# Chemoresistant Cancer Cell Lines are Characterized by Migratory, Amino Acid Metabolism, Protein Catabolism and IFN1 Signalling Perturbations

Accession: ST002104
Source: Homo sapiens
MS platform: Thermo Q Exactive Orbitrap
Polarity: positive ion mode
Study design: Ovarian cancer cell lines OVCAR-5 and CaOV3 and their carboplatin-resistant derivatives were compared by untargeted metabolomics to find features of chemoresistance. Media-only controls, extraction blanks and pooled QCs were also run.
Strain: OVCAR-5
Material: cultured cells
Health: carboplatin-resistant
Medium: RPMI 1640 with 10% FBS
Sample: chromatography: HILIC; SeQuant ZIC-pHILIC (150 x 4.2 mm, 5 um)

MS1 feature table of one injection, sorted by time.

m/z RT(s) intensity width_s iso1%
251.1234 842 7.0e5 12 -
215.0355 842 6.2e5 16 -
341.1011 842 1.4e6 13 -
233.0632 842 1.2e6 20 -
144.9569 842 1.1e6 13 -
202.0689 842 8.3e5 15 -
131.9618 842 5.9e5 21 -
146.9683 843 1.1e6 19 -
145.0266 843 9.1e5 46 -
286.0753 843 5.8e5 14 -
144.9727 844 2.0e6 26 -
144.9667 844 2.0e6 10 -
306.0617 844 1.4e6 19 -
146.9646 844 9.7e5 9 -
884.7902 844 5.9e5 7 -
145.0048 845 3.0e6 9 -
147.0033 845 1.4e6 8 -
238.9148 845 1.2e6 32 -
273.0406 845 8.1e5 12 -
288.2533 845 6.5e5 23 -
233.9599 845 5.6e5 6 -
120.9822 845 5.3e5 16 -
174.0874 846 3.3e6 18 -
144.9941 846 2.7e6 32 -
263.0736 846 1.3e6 18 -
146.9926 846 1.2e6 17 -
146.9898 846 1.0e6 17 -
244.2016 846 5.3e5 15 -
220.0818 847 9.9e5 11 -
349.7660 847 6.0e5 9 -
209.1650 847 5.8e5 14 -
300.2037 847 5.7e5 19 -
146.9602 848 1.3e6 27 -
105.0424 848 5.9e5 8 -
146.0814 850 8.0e5 7 -
570.8467 850 5.9e5 9 -
800.8099 850 5.9e5 14 -
362.2411 851 2.7e6 29 58
276.7277 851 1.3e6 31 -
431.9348 851 6.8e5 8 -
